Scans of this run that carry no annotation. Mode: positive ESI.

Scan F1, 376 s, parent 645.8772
[
[102.0663,208]
[111.0708,40]
[117.0906,55]
[124.0799,235]
[131.0694,55]
[133.0853,999]
[134.0891,41]
[144.0766,41]
[146.0932,159]
[155.0983,230]
[166.0904,47]
[168.1066,43]
[175.0967,57]
[177.1123,541]
[188.1011,45]
[190.1201,37]
[199.1256,193]
[221.1377,294]
[243.1505,112]
[265.1650,93]
[309.1922,41]
[645.8762,35]
]

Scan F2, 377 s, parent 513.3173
[
[101.0698,274]
[114.0538,392]
[133.0831,527]
[144.0767,228]
[147.1121,325]
[175.0335,295]
[177.1114,329]
[200.1035,223]
[213.1574,341]
[228.0985,999]
[258.1437,232]
[275.1713,417]
[282.1434,219]
[299.1703,590]
[303.0976,384]
[327.1663,776]
[388.2550,578]
[389.2561,249]
[426.2358,582]
[487.3277,232]
[489.7794,308]
[510.7774,278]
]

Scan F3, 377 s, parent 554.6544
[
[95.0480,46]
[113.0601,84]
[133.0852,999]
[134.0893,132]
[137.0606,52]
[155.0987,101]
[177.1119,343]
[189.0979,57]
[195.1233,101]
[199.1280,51]
[221.1400,158]
[239.1482,68]
[243.1248,52]
[265.1633,63]
[283.1746,57]
[327.2020,83]
[371.2278,64]
[459.2804,85]
[503.3067,65]
[552.2924,271]
[552.7965,115]
[554.6627,118]
]

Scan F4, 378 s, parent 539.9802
[
[117.0913,104]
[131.0702,94]
[133.0847,999]
[144.0750,91]
[146.0288,98]
[157.0864,147]
[166.0901,200]
[177.1128,334]
[232.1316,145]
[235.8116,96]
[239.1492,111]
[245.1367,96]
[248.1096,98]
[263.0016,147]
[282.1689,85]
[347.8084,89]
[459.9925,83]
[460.0738,159]
[489.7836,134]
[493.5682,96]
[527.3002,91]
[536.3038,96]
]

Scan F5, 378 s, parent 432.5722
[
[102.0666,777]
[111.0736,43]
[115.0749,33]
[124.0800,478]
[133.0856,999]
[134.0901,55]
[143.1185,34]
[146.0929,140]
[149.0245,84]
[155.1004,125]
[171.1125,57]
[175.0952,31]
[177.1131,142]
[221.1374,43]
[239.1481,32]
[306.0442,34]
]

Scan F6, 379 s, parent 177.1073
[
[97.9927,340]
[101.0023,999]
[103.0470,173]
[103.0586,179]
[106.9989,442]
[107.0505,173]
[107.9979,359]
[108.0848,205]
[109.9428,192]
[112.9889,192]
[115.0552,186]
[116.0540,154]
[117.0690,743]
[120.0797,301]
[121.0262,179]
[128.0620,922]
[129.0652,173]
[134.9563,199]
[135.0949,179]
[148.0407,154]
[159.0734,186]
[174.1006,211]
]

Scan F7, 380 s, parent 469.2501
[
[102.0669,9]
[124.0803,16]
[133.0847,76]
[134.0875,7]
[144.0766,54]
[166.0897,60]
[177.1118,42]
[188.1034,45]
[210.1154,25]
[221.1190,9]
[221.1384,16]
[232.1291,28]
[248.0963,10]
[254.1419,10]
[276.1558,11]
[461.9282,42]
[462.2611,23]
[467.2501,156]
[469.2553,999]
]

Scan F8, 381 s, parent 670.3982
[
[102.0662,185]
[117.0899,71]
[124.0802,252]
[131.0703,70]
[133.0854,999]
[134.0890,84]
[135.0908,36]
[146.0938,143]
[155.0993,273]
[168.1068,36]
[175.0935,47]
[177.1120,759]
[178.1162,38]
[190.1223,33]
[199.1246,203]
[219.1214,32]
[221.1384,328]
[243.1519,134]
[244.1553,32]
[265.1644,82]
[309.1920,57]
[620.6644,32]
]

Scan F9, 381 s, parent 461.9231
[
[102.0665,377]
[111.0723,33]
[117.0902,37]
[124.0800,363]
[133.0853,999]
[134.0891,45]
[144.0761,104]
[146.0934,156]
[155.0985,337]
[166.0898,100]
[168.1068,72]
[175.0956,36]
[177.1122,506]
[178.1154,34]
[188.1035,80]
[199.1256,125]
[210.1167,47]
[221.1387,227]
[232.1303,36]
[243.1522,86]
[265.1640,51]
[461.9236,31]
]

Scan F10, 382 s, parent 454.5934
[
[102.0662,264]
[124.0798,259]
[133.0853,999]
[144.0767,415]
[146.0934,163]
[155.0996,207]
[166.0897,386]
[168.1061,88]
[177.1122,393]
[188.1029,204]
[190.1207,57]
[199.1244,113]
[210.1160,122]
[213.1236,72]
[221.1375,181]
[232.1291,117]
[243.1407,36]
[254.1430,72]
[265.1654,129]
[287.1665,78]
[312.1916,53]
[388.2561,36]
]

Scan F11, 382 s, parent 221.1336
[
[95.0734,124]
[101.9178,81]
[104.0464,89]
[110.0146,107]
[113.0316,118]
[116.0526,107]
[118.9246,124]
[134.0749,83]
[134.9554,363]
[135.0918,225]
[140.0419,95]
[143.1139,83]
[153.1421,86]
[157.0684,98]
[158.0815,95]
[163.0840,83]
[181.0975,155]
[190.0760,121]
[191.0851,999]
[192.0920,213]
[202.0778,86]
[204.0907,144]
]

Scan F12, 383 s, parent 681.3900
[
[102.0654,87]
[129.0509,103]
[133.0847,999]
[144.0759,744]
[166.0882,267]
[177.1122,452]
[179.0942,105]
[188.1017,182]
[189.1033,114]
[199.1250,162]
[210.1159,217]
[232.1299,210]
[254.1448,94]
[260.1248,96]
[298.1723,85]
[441.3025,171]
[616.0100,109]
[635.3403,110]
[678.0251,132]
[678.3599,134]
[679.3766,105]
[681.3844,144]
]

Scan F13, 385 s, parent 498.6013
[
[102.0668,17]
[124.0800,22]
[133.0854,82]
[144.0761,74]
[155.0995,11]
[166.0899,79]
[177.1115,37]
[188.1032,57]
[199.1259,10]
[210.1169,33]
[221.1197,13]
[221.1386,13]
[232.1298,31]
[235.7943,22]
[254.1425,23]
[276.1555,11]
[491.2785,39]
[491.9464,14]
[492.2769,8]
[496.5992,110]
[496.9393,102]
[498.6062,999]
]

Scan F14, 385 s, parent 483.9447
[
[102.0661,311]
[124.0798,455]
[131.0703,63]
[133.0854,999]
[134.0890,59]
[144.0764,567]
[146.0934,196]
[155.0982,291]
[166.0897,547]
[168.1071,124]
[177.1122,673]
[188.1033,459]
[190.1198,73]
[199.1245,217]
[210.1158,217]
[221.1396,263]
[232.1298,186]
[243.1503,128]
[254.1423,134]
[265.1653,82]
[276.1566,88]
[481.9259,70]
]

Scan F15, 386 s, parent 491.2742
[
[102.0664,280]
[111.0721,38]
[117.0903,39]
[124.0799,320]
[133.0851,999]
[144.0760,140]
[146.0937,178]
[155.0987,336]
[166.0902,187]
[168.1072,69]
[175.0967,42]
[177.1120,548]
[188.1034,120]
[199.1252,187]
[210.1161,107]
[221.1379,231]
[232.1292,60]
[243.1514,95]
[254.1434,57]
[265.1643,56]
[276.1538,37]
[491.2775,89]
]

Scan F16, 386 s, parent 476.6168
[
[102.0664,415]
[111.0716,57]
[117.0901,38]
[124.0801,420]
[131.0700,43]
[133.0855,999]
[134.0879,49]
[146.0933,266]
[155.0982,434]
[168.1070,85]
[177.1121,668]
[178.1147,43]
[190.1215,44]
[197.1297,30]
[199.1253,281]
[221.1383,253]
[243.1514,117]
[265.1653,104]
[309.1918,34]
]

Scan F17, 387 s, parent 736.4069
[
[102.0660,153]
[117.0906,110]
[124.0806,241]
[131.0694,131]
[133.0853,999]
[134.0885,93]
[144.0776,83]
[146.0930,175]
[155.0987,262]
[166.0896,80]
[175.0950,83]
[177.1121,585]
[199.1257,193]
[221.1375,273]
[232.1278,65]
[243.1522,107]
[265.1650,149]
[309.1891,56]
[455.3121,88]
[733.9357,104]
[734.4304,57]
[736.4122,963]
]

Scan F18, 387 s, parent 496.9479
[
[102.0665,270]
[124.0800,350]
[133.0853,999]
[134.0889,55]
[144.0764,581]
[146.0934,240]
[155.0985,267]
[166.0901,553]
[168.1068,106]
[177.1119,599]
[188.1031,451]
[190.1198,51]
[199.1252,169]
[210.1162,243]
[221.1387,340]
[232.1294,215]
[243.1492,80]
[254.1427,129]
[265.1649,121]
[276.1561,73]
[287.1669,75]
[301.8433,51]
]

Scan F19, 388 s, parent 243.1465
[
[98.0582,400]
[103.0552,164]
[105.0677,103]
[113.0174,103]
[118.0736,103]
[120.0807,999]
[123.0042,523]
[124.1484,113]
[125.0264,106]
[125.0668,103]
[143.9758,106]
[150.9537,154]
[153.8920,222]
[154.0729,332]
[162.9725,226]
[166.9949,103]
[168.9173,150]
[181.0676,110]
[185.0587,116]
[186.0122,123]
[214.1366,116]
[220.0876,120]
]

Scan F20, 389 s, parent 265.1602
[
[97.0265,174]
[97.9427,185]
[97.9666,472]
[115.0517,255]
[117.0548,201]
[129.0990,195]
[133.1002,212]
[134.9565,190]
[140.9925,212]
[143.0477,174]
[149.0842,195]
[162.9487,168]
[163.0881,168]
[190.0764,179]
[191.0846,999]
[191.1189,407]
[192.0912,472]
[192.9786,174]
[196.0045,179]
[205.0195,174]
[219.0743,271]
[220.0902,277]
]

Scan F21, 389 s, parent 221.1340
[
[108.0551,114]
[110.0567,124]
[114.0463,134]
[118.9239,138]
[118.9473,152]
[119.0475,155]
[122.0572,124]
[129.9521,148]
[134.9405,103]
[134.9563,351]
[134.9793,110]
[138.1308,145]
[144.9870,145]
[160.9513,107]
[175.1269,117]
[189.0704,341]
[190.0765,127]
[191.0841,999]
[192.0918,279]
[202.0783,331]
[203.0847,245]
[204.0946,138]
]

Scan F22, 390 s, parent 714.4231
[
[130.0649,131]
[133.0854,999]
[175.0439,139]
[176.0997,131]
[177.1122,456]
[188.1054,166]
[221.1392,274]
[241.1608,131]
[243.1509,198]
[253.1193,151]
[270.8159,131]
[298.0327,151]
[309.1984,127]
[404.7093,135]
[441.6689,151]
[447.6802,139]
[473.0375,135]
[524.3141,139]
[628.3463,131]
[692.0616,127]
[711.3481,135]
[712.4811,222]
]

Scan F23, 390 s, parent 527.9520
[
[102.0663,43]
[124.0798,29]
[133.0852,161]
[144.0767,82]
[146.0928,26]
[155.0979,27]
[166.0900,99]
[177.1124,87]
[188.1029,82]
[199.1252,19]
[210.1167,52]
[221.1390,31]
[232.1291,51]
[254.1435,30]
[276.1550,26]
[520.6295,45]
[520.9633,29]
[521.2937,19]
[521.6307,14]
[525.9524,97]
[526.2933,75]
[527.9568,999]
]

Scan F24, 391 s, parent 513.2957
[
[102.0665,343]
[124.0799,338]
[133.0853,999]
[134.0891,69]
[144.0765,520]
[146.0934,294]
[155.0983,298]
[166.0902,756]
[168.1060,111]
[177.1120,758]
[188.1032,494]
[199.1246,228]
[210.1163,341]
[221.1385,371]
[232.1297,195]
[243.1505,162]
[254.1432,187]
[265.1638,143]
[276.1564,102]
[287.1674,56]
[301.8420,67]
[302.1772,72]
]

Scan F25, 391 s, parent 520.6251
[
[102.0664,350]
[111.0722,40]
[124.0798,332]
[131.0704,38]
[133.0853,999]
[134.0886,45]
[144.0766,102]
[146.0934,197]
[155.0985,365]
[166.0901,110]
[168.1065,84]
[177.1120,612]
[178.1149,35]
[188.1034,86]
[199.1252,267]
[210.1164,62]
[221.1388,262]
[232.1285,52]
[243.1516,152]
[254.1422,37]
[265.1647,116]
[520.6318,50]
]

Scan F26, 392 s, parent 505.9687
[
[102.0663,391]
[111.0718,48]
[117.0905,32]
[124.0796,331]
[131.0691,50]
[133.0852,999]
[134.0888,40]
[146.0939,172]
[155.0985,382]
[168.1082,64]
[177.1122,653]
[178.1163,35]
[190.1199,49]
[199.1249,227]
[221.1387,325]
[243.1519,138]
[265.1634,102]
[309.1924,52]
]

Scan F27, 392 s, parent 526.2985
[
[102.0665,289]
[117.0903,50]
[124.0798,303]
[133.0853,999]
[134.0887,53]
[144.0764,518]
[146.0932,220]
[155.0986,227]
[166.0899,525]
[168.1063,82]
[177.1124,611]
[188.1031,314]
[199.1246,236]
[210.1162,259]
[221.1380,303]
[232.1294,230]
[243.1507,117]
[254.1433,155]
[257.8169,58]
[265.1644,83]
[276.1551,76]
[287.1699,80]
]

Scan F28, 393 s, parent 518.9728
[
[102.0663,335]
[111.0718,44]
[117.0903,42]
[124.0799,374]
[131.0696,57]
[133.0854,999]
[134.0886,41]
[146.0934,204]
[155.0985,477]
[166.0894,36]
[168.1066,104]
[175.0957,35]
[177.1120,704]
[178.1157,31]
[188.1027,51]
[190.1204,50]
[199.1251,382]
[221.1386,383]
[243.1513,188]
[265.1644,171]
[287.1780,39]
[309.1902,49]
]

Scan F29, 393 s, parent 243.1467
[
[96.9963,113]
[97.9933,162]
[98.0583,496]
[102.9685,116]
[103.0529,411]
[112.0236,158]
[120.0803,999]
[123.0049,535]
[127.0343,137]
[130.9489,116]
[148.9825,151]
[153.0636,376]
[153.8935,190]
[154.0729,419]
[162.9751,281]
[166.9961,260]
[168.9178,257]
[175.1138,113]
[176.9935,123]
[192.0917,137]
[209.1016,155]
[213.0660,120]
]

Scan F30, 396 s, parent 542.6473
[
[102.0663,246]
[124.0795,291]
[131.0695,75]
[133.0851,999]
[134.0880,73]
[144.0762,431]
[146.0929,272]
[155.0983,272]
[166.0903,490]
[168.1065,100]
[177.1123,655]
[188.1033,416]
[199.1248,197]
[210.1160,208]
[221.1392,335]
[232.1297,206]
[243.1499,125]
[254.1438,181]
[257.8164,71]
[265.1651,143]
[276.1551,84]
[287.1665,91]
]

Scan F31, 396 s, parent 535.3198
[
[102.0665,345]
[117.0904,46]
[124.0799,321]
[131.0702,49]
[133.0854,999]
[134.0885,51]
[146.0935,226]
[155.0986,455]
[168.1065,100]
[175.0972,30]
[177.1124,759]
[178.1156,37]
[190.1199,56]
[199.1251,300]
[221.1385,378]
[243.1522,201]
[265.1650,154]
[287.1804,33]
[309.1910,38]
]

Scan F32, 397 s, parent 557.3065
[
[102.0666,260]
[124.0799,266]
[133.0853,999]
[144.0764,465]
[146.0935,233]
[155.0985,283]
[166.0903,644]
[168.1071,123]
[177.1123,712]
[188.1033,481]
[199.1252,236]
[210.1166,306]
[221.1382,351]
[232.1297,260]
[243.1503,156]
[254.1427,209]
[265.1650,143]
[276.1557,127]
[298.1693,80]
[331.1943,73]
[555.6487,81]
[557.3091,888]
]

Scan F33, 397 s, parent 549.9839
[
[102.0664,329]
[111.0718,44]
[117.0898,51]
[124.0798,329]
[131.0705,41]
[133.0852,999]
[134.0889,56]
[144.0766,44]
[146.0931,257]
[155.0986,442]
[166.0899,38]
[168.1068,109]
[175.0969,51]
[177.1121,696]
[188.1031,46]
[190.1211,36]
[199.1253,312]
[221.1383,344]
[243.1512,205]
[265.1651,155]
[287.1776,41]
[309.1903,52]
]

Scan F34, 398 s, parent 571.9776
[
[102.0665,104]
[124.0797,107]
[133.0853,368]
[134.0894,29]
[144.0764,249]
[146.0927,56]
[155.0990,81]
[166.0904,237]
[177.1123,268]
[188.1030,185]
[199.1249,76]
[210.1163,111]
[221.1388,105]
[232.1292,104]
[243.1499,38]
[254.1425,84]
[265.1667,41]
[276.1542,42]
[564.9891,32]
[569.9766,62]
[570.3281,104]
[571.9836,999]
]

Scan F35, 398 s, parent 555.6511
[
[102.0662,341]
[117.0899,85]
[124.0796,314]
[133.0853,999]
[144.0763,493]
[146.0930,226]
[155.0987,252]
[166.0904,413]
[168.1071,122]
[177.1120,637]
[188.1030,526]
[199.1247,228]
[210.1162,211]
[221.1385,327]
[232.1302,248]
[243.1513,139]
[254.1423,204]
[257.8171,64]
[265.1653,174]
[276.1556,107]
[287.1698,79]
[301.8426,99]
]

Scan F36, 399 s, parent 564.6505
[
[102.0665,262]
[111.0715,56]
[117.0903,46]
[124.0799,300]
[131.0701,39]
[133.0853,999]
[134.0889,44]
[144.0766,52]
[146.0931,221]
[155.0988,377]
[166.0902,80]
[168.1067,87]
[175.0964,44]
[177.1122,634]
[188.1033,71]
[199.1255,276]
[210.1166,35]
[221.1384,307]
[243.1514,175]
[254.1437,42]
[265.1648,140]
[309.1921,54]
]

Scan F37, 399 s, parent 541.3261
[
[102.0674,188]
[111.0733,128]
[123.0597,240]
[124.0792,559]
[133.0856,999]
[144.0768,286]
[145.0728,247]
[146.0939,405]
[155.0980,243]
[166.0893,535]
[167.0849,166]
[168.1069,154]
[177.1131,431]
[188.1031,223]
[189.0990,157]
[190.1208,121]
[199.1250,204]
[210.1192,210]
[221.1393,183]
[232.1341,179]
[243.1525,171]
[331.1974,131]
]

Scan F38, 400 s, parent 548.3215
[
[102.0663,325]
[111.0725,72]
[117.0913,53]
[123.0583,66]
[124.0801,344]
[131.0702,73]
[133.0851,999]
[134.0894,55]
[144.0762,49]
[146.0930,234]
[155.0983,368]
[167.0857,46]
[168.1061,226]
[177.1122,865]
[178.1145,45]
[188.1037,74]
[199.1254,359]
[221.1383,319]
[243.1507,209]
[265.1647,216]
[287.1792,57]
[309.1917,49]
]

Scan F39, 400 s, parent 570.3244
[
[102.0663,277]
[117.0900,90]
[124.0801,306]
[133.0853,999]
[144.0764,562]
[146.0931,284]
[155.0986,321]
[166.0902,472]
[168.1077,126]
[177.1120,673]
[188.1034,455]
[199.1254,259]
[210.1167,323]
[221.1387,404]
[232.1295,290]
[243.1505,138]
[254.1431,202]
[265.1640,156]
[276.1555,148]
[287.1677,110]
[298.1693,75]
[570.3267,79]
]

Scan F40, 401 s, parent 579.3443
[
[102.0663,253]
[111.0718,57]
[117.0903,51]
[124.0798,333]
[131.0700,50]
[133.0853,999]
[134.0888,53]
[144.0767,67]
[146.0934,204]
[155.0986,413]
[166.0906,61]
[168.1069,101]
[177.1121,688]
[178.1157,46]
[188.1029,47]
[199.1253,307]
[221.1385,372]
[232.1288,49]
[243.1518,192]
[265.1648,154]
[287.1779,55]
[309.1916,61]
]

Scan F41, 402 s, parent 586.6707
[
[102.0663,194]
[124.0799,275]
[131.0698,81]
[133.0852,999]
[134.0881,63]
[144.0761,427]
[146.0933,196]
[155.0983,228]
[166.0900,494]
[168.1065,117]
[177.1120,574]
[188.1031,363]
[199.1249,188]
[210.1164,307]
[221.1384,351]
[232.1304,237]
[243.1504,134]
[254.1425,163]
[265.1649,113]
[276.1552,100]
[303.0986,77]
[309.1905,65]
]

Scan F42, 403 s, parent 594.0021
[
[102.0664,287]
[117.0907,48]
[124.0798,379]
[131.0697,49]
[133.0853,999]
[134.0887,50]
[144.0758,65]
[146.0932,238]
[155.0987,415]
[166.0902,133]
[168.1071,101]
[177.1122,630]
[188.1029,69]
[190.1197,54]
[199.1256,309]
[210.1166,60]
[221.1386,384]
[232.1303,59]
[243.1515,212]
[265.1643,142]
[309.1898,62]
[594.0092,45]
]

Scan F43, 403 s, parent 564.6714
[
[102.0663,239]
[117.0894,56]
[123.0592,83]
[124.0803,227]
[133.0855,999]
[134.0881,45]
[145.0746,42]
[146.0933,255]
[155.0993,307]
[166.0895,83]
[168.1080,51]
[177.1120,382]
[190.1194,70]
[199.1253,390]
[221.1395,221]
[236.1287,47]
[243.1527,266]
[265.1653,87]
[287.1772,46]
[309.1900,70]
[318.1973,56]
[561.9772,52]
]

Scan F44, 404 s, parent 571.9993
[
[102.0669,271]
[123.0597,333]
[124.0789,300]
[133.0854,999]
[144.0767,224]
[145.0709,272]
[146.0937,338]
[155.0971,233]
[166.0891,213]
[167.0872,204]
[168.1060,146]
[177.1118,598]
[188.1041,192]
[189.0977,111]
[199.1257,192]
[210.1150,224]
[211.1118,252]
[212.1310,111]
[221.1422,111]
[232.1286,216]
[243.1512,213]
[265.1637,192]
]

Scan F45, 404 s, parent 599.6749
[
[102.0664,216]
[124.0799,182]
[133.0853,999]
[134.0884,75]
[144.0765,403]
[146.0932,170]
[155.0989,226]
[166.0901,511]
[177.1124,703]
[178.1161,82]
[188.1036,330]
[199.1251,206]
[210.1157,242]
[221.1384,390]
[232.1287,144]
[243.1507,141]
[254.1423,160]
[265.1647,127]
[276.1556,109]
[287.1680,73]
[298.1689,71]
[599.6798,80]
]

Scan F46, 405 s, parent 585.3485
[
[102.0672,354]
[123.0600,250]
[124.0799,342]
[133.0856,999]
[144.0763,349]
[145.0728,187]
[146.0931,242]
[155.0978,209]
[166.0898,420]
[177.1120,964]
[188.1027,300]
[199.1234,115]
[210.1157,240]
[221.1379,290]
[232.1297,191]
[243.1496,199]
[254.1428,331]
[265.1664,195]
[298.1686,135]
[303.0988,978]
[304.1028,351]
[309.1931,128]
]

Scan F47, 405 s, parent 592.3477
[
[102.0662,290]
[117.0892,61]
[123.0598,45]
[124.0805,317]
[131.0706,75]
[133.0853,999]
[144.0773,47]
[146.0936,267]
[155.0984,390]
[168.1064,125]
[177.1124,799]
[178.1158,50]
[188.1027,55]
[190.1204,50]
[199.1248,361]
[221.1378,453]
[243.1514,214]
[265.1645,193]
[287.1778,65]
[309.1913,72]
[310.1050,44]
[353.2182,49]
]

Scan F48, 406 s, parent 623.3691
[
[102.0664,271]
[117.0904,77]
[124.0799,358]
[131.0692,55]
[133.0854,999]
[134.0884,65]
[144.0761,85]
[146.0931,207]
[155.0984,354]
[166.0910,99]
[168.1069,112]
[177.1119,790]
[188.1037,93]
[190.1197,59]
[199.1253,296]
[210.1165,65]
[221.1382,395]
[232.1299,57]
[243.1519,233]
[254.1427,54]
[265.1648,182]
[309.1901,58]
]

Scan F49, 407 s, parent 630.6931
[
[102.0665,203]
[117.0907,87]
[124.0798,208]
[133.0854,999]
[144.0763,470]
[146.0932,186]
[155.0984,235]
[166.0900,579]
[168.1068,87]
[177.1122,690]
[188.1031,338]
[199.1241,178]
[210.1159,258]
[221.1385,288]
[232.1299,237]
[243.1502,153]
[254.1436,179]
[265.1642,134]
[276.1543,119]
[301.8428,103]
[629.0294,78]
[630.6859,771]
]

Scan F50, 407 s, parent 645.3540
[
[102.0663,98]
[117.0898,52]
[124.0802,154]
[133.0849,650]
[144.0763,245]
[146.0933,73]
[155.0985,130]
[166.0903,287]
[177.1120,376]
[188.1033,268]
[190.1207,50]
[199.1251,89]
[210.1160,202]
[221.1387,178]
[232.1302,113]
[243.1514,91]
[254.1426,115]
[265.1644,81]
[276.1547,85]
[643.3571,61]
[643.7066,139]
[645.3613,999]
]

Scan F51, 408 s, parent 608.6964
[
[102.0666,345]
[117.0905,84]
[123.0598,85]
[124.0792,394]
[133.0854,999]
[145.0728,86]
[146.0928,190]
[155.0989,538]
[168.1069,58]
[175.0963,52]
[177.1120,790]
[178.1147,75]
[188.1032,113]
[190.1205,60]
[199.1251,364]
[211.1120,55]
[221.1390,360]
[232.1294,56]
[243.1514,357]
[265.1642,247]
[309.1921,125]
[397.2436,48]
]

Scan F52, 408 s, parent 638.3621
[
[102.0663,277]
[117.0906,76]
[124.0798,308]
[131.0697,67]
[133.0854,999]
[134.0885,61]
[144.0767,84]
[146.0931,202]
[155.0986,395]
[166.0903,99]
[168.1070,126]
[175.0960,52]
[177.1125,707]
[188.1035,97]
[190.1202,50]
[199.1249,303]
[210.1164,67]
[221.1384,381]
[232.1290,71]
[243.1514,209]
[265.1648,184]
[309.1910,56]
]

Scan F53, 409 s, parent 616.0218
[
[102.0659,285]
[117.0905,150]
[123.0607,119]
[124.0787,307]
[131.0690,141]
[133.0851,999]
[144.0775,358]
[145.0723,221]
[146.0922,444]
[166.0902,379]
[167.0858,255]
[168.1046,252]
[177.1117,756]
[188.1024,205]
[189.0983,183]
[190.1195,171]
[199.1251,285]
[221.1376,362]
[232.1289,189]
[233.1247,177]
[298.1698,160]
[309.1894,117]
]

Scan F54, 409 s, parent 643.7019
[
[102.0663,240]
[117.0904,113]
[124.0794,317]
[133.0857,999]
[144.0763,389]
[146.0929,220]
[155.0984,265]
[166.0903,505]
[177.1120,706]
[188.1031,499]
[199.1251,292]
[210.1157,367]
[221.1378,311]
[232.1292,288]
[243.1520,181]
[254.1421,200]
[265.1637,145]
[276.1557,122]
[287.1698,84]
[298.1695,128]
[301.8423,90]
[331.1950,98]
]

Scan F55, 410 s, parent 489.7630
[
[102.0663,476]
[111.0718,61]
[124.0798,562]
[131.0697,54]
[133.0854,999]
[134.0886,47]
[144.0760,77]
[146.0932,325]
[155.0985,450]
[166.0906,89]
[168.1067,157]
[177.1123,691]
[178.1153,40]
[188.1035,56]
[190.1204,64]
[199.1250,223]
[210.1154,38]
[221.1389,236]
[232.1289,40]
[243.1512,103]
[265.1645,104]
[489.7683,48]
]

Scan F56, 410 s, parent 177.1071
[
[96.9704,197]
[97.9929,516]
[98.0181,216]
[101.0020,999]
[102.9984,248]
[109.1016,165]
[113.9584,204]
[115.0538,414]
[116.9661,165]
[117.0701,350]
[120.0797,356]
[121.0776,185]
[121.0898,305]
[127.0559,197]
[128.0624,318]
[129.0683,312]
[133.9173,165]
[134.0571,210]
[136.1007,172]
[140.0345,165]
[148.1081,191]
[152.1364,197]
]

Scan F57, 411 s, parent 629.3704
[
[102.0657,257]
[117.0912,141]
[123.0588,154]
[124.0794,458]
[131.0701,239]
[133.0849,999]
[144.0764,326]
[145.0711,156]
[146.0939,250]
[155.0987,261]
[166.0903,443]
[167.0853,199]
[177.1123,704]
[188.1041,335]
[189.1012,165]
[199.1260,188]
[210.1165,185]
[221.1395,483]
[232.1287,250]
[265.1633,143]
[276.1562,148]
[302.1794,161]
]

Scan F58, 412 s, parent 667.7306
[
[102.0664,209]
[117.0902,65]
[124.0800,304]
[131.0702,59]
[133.0854,999]
[144.0761,87]
[146.0932,230]
[155.0989,346]
[166.0899,91]
[168.1070,126]
[177.1124,724]
[188.1027,101]
[190.1197,61]
[199.1256,309]
[210.1163,75]
[221.1387,385]
[232.1296,60]
[243.1509,222]
[254.1425,59]
[265.1652,195]
[287.1771,69]
[309.1909,93]
]

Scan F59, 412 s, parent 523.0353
[
[102.0663,306]
[124.0800,382]
[133.0856,907]
[144.0766,487]
[146.0931,205]
[155.0985,182]
[166.0900,575]
[168.1067,107]
[177.1119,628]
[188.1031,409]
[199.1248,114]
[210.1166,230]
[221.1171,113]
[221.1381,258]
[232.1295,244]
[235.7923,81]
[254.1422,206]
[265.1444,103]
[265.1631,101]
[276.1548,119]
[521.2833,126]
[523.0380,999]
]

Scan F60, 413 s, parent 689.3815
[
[102.0668,156]
[124.0801,187]
[131.0706,63]
[133.0853,999]
[144.0763,391]
[146.0930,160]
[155.0978,185]
[166.0896,482]
[168.1068,130]
[177.1119,667]
[188.1033,386]
[199.1252,177]
[210.1163,258]
[221.1378,371]
[232.1295,362]
[243.1492,192]
[254.1425,198]
[265.1632,123]
[276.1552,80]
[301.8430,67]
[687.7286,164]
[689.3865,991]
]

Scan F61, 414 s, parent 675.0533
[
[102.0665,166]
[117.0906,137]
[124.0802,428]
[133.0851,999]
[144.0763,331]
[146.0916,219]
[155.0979,221]
[166.0896,465]
[168.1066,163]
[177.1112,576]
[188.1033,368]
[199.1249,139]
[210.1160,300]
[221.1387,341]
[232.1292,341]
[243.1485,90]
[254.1444,273]
[265.1638,163]
[276.1564,97]
[287.1659,120]
[309.1916,111]
[675.0499,370]
]

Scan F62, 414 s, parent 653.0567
[
[102.0667,285]
[117.0902,126]
[123.0590,152]
[124.0799,295]
[133.0847,999]
[146.0930,419]
[155.0990,338]
[168.1044,126]
[177.1107,784]
[178.1163,97]
[190.1168,138]
[199.1257,391]
[210.1170,82]
[212.1318,106]
[221.1392,353]
[224.1107,73]
[232.1283,92]
[233.1260,77]
[243.1503,104]
[265.1647,186]
[287.1769,85]
[309.1931,96]
]

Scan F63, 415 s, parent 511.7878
[
[102.0663,454]
[111.0725,42]
[117.0900,44]
[124.0800,470]
[131.0692,41]
[133.0853,999]
[134.0884,47]
[144.0769,39]
[146.0929,361]
[155.0987,390]
[166.0906,39]
[168.1073,123]
[177.1121,719]
[178.1146,33]
[190.1203,72]
[199.1252,270]
[210.1154,40]
[221.1387,273]
[243.1504,117]
[265.1646,156]
[279.8395,38]
[309.1909,51]
]

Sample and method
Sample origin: Photorhabdus or Xenorhabdus
MS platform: impact
Preparation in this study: Bacterial cultures grown in two media, extracted with methanol, analysed by LC-MS/MS on a Bruker impact qTOF.
Method: Bruker impact qTOF LC-MS/MS
Extract: methanol
Material: bacterial culture extract
Dataset: PhotoXeno Thai screen
Tags: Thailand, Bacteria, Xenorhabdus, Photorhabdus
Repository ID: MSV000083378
